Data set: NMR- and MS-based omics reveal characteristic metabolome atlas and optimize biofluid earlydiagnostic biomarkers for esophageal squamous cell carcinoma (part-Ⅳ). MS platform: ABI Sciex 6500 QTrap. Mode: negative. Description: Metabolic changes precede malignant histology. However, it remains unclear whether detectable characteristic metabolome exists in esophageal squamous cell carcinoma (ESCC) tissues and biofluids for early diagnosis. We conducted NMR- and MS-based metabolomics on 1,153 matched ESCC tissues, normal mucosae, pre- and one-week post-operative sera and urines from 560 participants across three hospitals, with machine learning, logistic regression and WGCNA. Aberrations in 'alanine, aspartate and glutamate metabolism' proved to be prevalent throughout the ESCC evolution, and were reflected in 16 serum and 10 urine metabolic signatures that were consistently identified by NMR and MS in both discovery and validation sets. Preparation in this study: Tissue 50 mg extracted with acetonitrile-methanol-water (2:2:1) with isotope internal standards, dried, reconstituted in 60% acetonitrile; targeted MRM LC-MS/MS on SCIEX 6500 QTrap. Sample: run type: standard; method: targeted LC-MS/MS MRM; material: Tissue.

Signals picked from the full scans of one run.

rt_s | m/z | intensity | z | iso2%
4 | 259.210 | 3.0e4 | - | -
58 | 375.300 | 1.3e5 | - | -
68 | 259.210 | 5.3e4 | - | -
87 | 375.300 | 7.8e5 | - | -
102 | 259.210 | 1.4e4 | - | -
117 | 259.210 | 1.3e4 | - | -
175 | 101.300 | 1.5e4 | - | -
191 | 91.050 | 3.8e3 | - | -
202 | 107.050 | 1.4e7 | - | -
213 | 91.050 | 3.8e3 | - | -
251 | 107.050 | 1.1e5 | - | -
253 | 91.050 | 1.8e6 | - | -
254 | 88.971 | 7.6e1 | - | -
260 | 167.034 | 6.6e4 | - | -
279 | 71.030 | 5.7e3 | - | -
292 | 88.971 | 1.9e2 | - | -
299 | 107.050 | 1.1e5 | - | -
306 | 121.060 | 9.7e3 | - | -
308 | 88.971 | 7.6e1 | - | -
318 | 167.034 | 1.8e5 | - | -
320 | 71.030 | 1.9e6 | - | -
347 | 88.970 | 3.4e3 | - | -
348 | 88.971 | 3.8e3 | - | -
353 | 67.020 | 7.6e3 | - | -
369 | 98.020 | 6.8e5 | - | -
369 | 121.060 | 6.0e5 | - | -
388 | 121.060 | 3.0e4 | - | -
403 | 98.020 | 2.9e3 | - | -
406 | 121.060 | 9.0e3 | - | -
409 | 98.020 | 1.6e3 | - | -
412 | 67.020 | 2.1e5 | - | -
434 | 88.970 | 3.1e2 | - | -
446 | 88.960 | 2.6e2 | - | -
470 | 88.961 | 2.0e2 | - | -
484 | 88.970 | 1.9e3 | - | -
506 | 88.962 | 1.7e4 | - | -
508 | 88.961 | 1.6e4 | - | -
509 | 88.960 | 1.6e4 | - | -
511 | 88.962 | 9.6e3 | - | -
526 | 88.961 | 1.1e4 | - | -
528 | 88.962 | 1.3e4 | - | -
533 | 167.033 | 1.4e5 | - | -
540 | 88.962 | 1.4e4 | - | -
542 | 88.961 | 1.6e4 | - | -
542 | 88.961 | 1.5e4 | - | -
543 | 88.961 | 1.6e4 | - | -
543 | 88.960 | 1.5e4 | - | -
543 | 88.960 | 1.4e4 | - | -
547 | 88.960 | 1.5e4 | - | -
570 | 88.960 | 2.3e4 | - | -
571 | 88.960 | 2.0e4 | - | -
571 | 88.962 | 1.9e4 | - | -
572 | 88.960 | 2.3e4 | - | -
572 | 88.961 | 1.9e4 | - | -
572 | 88.961 | 1.8e4 | - | -
573 | 88.960 | 2.0e4 | - | -
573 | 88.961 | 1.8e4 | - | -
611 | 88.960 | 2.9e4 | - | -
612 | 88.960 | 2.8e4 | - | -
613 | 88.961 | 2.7e4 | - | -
616 | 88.961 | 2.4e4 | - | -
617 | 88.960 | 2.8e4 | - | -
620 | 88.960 | 3.0e4 | - | -
652 | 71.040 | 4.4e2 | - | -
659 | 179.081 | 1.9e2 | - | -
660 | 88.960 | 2.5e2 | - | -
661 | 179.081 | 1.9e2 | - | -
665 | 221.081 | 6.1e1 | - | -
668 | 179.081 | 7.6e1 | - | -
680 | 179.081 | 3.4e2 | - | -
709 | 179.080 | 2.5e5 | - | -
709 | 71.040 | 9.3e4 | - | -
709 | 160.980 | 5.4e4 | - | -
709 | 160.981 | 5.3e4 | - | -
709 | 221.081 | 8.0e2 | - | -
739 | 221.081 | 3.7e2 | - | -
741 | 221.080 | 3.7e2 | - | -
759 | 179.081 | 2.8e3 | - | -
759 | 71.040 | 2.8e3 | - | -
772 | 71.040 | 2.8e2 | - | -
773 | 179.080 | 3.3e5 | - | -
774 | 160.981 | 9.7e4 | - | -
774 | 160.980 | 9.1e4 | - | -
796 | 71.040 | 3.1e2 | - | -
796 | 221.120 | 2.3e2 | - | -
798 | 221.080 | 1.3e4 | - | -
827 | 71.040 | 3.3e4 | - | -
828 | 221.120 | 9.6e2 | - | -
833 | 102.050 | 4.2e3 | - | -
841 | 221.080 | 6.4e2 | - | -
845 | 160.990 | 5.1e3 | - | -
855 | 221.120 | 7.4e4 | - | -
856 | 71.040 | 2.1e4 | - | -
874 | 102.050 | 2.6e6 | - | -
885 | 221.120 | 2.7e2 | - | -
943 | 341.080 | 2.2e4 | - | -
955 | 243.027 | 7.2e4 | - | -
978 | 85.060 | 5.1e3 | - | -
987 | 341.080 | 1.3e2 | - | -
990 | 341.080 | 1.3e2 | - | -
1000 | 85.060 | 1.1e3 | - | -
1001 | 158.800 | 2.8e3 | - | -
1022 | 85.060 | 1.5e3 | - | -
1037 | 158.800 | 2.2e5 | - | -
1100 | 158.800 | 3.1e3 | - | -
1110 | 158.800 | 1.8e3 | - | -
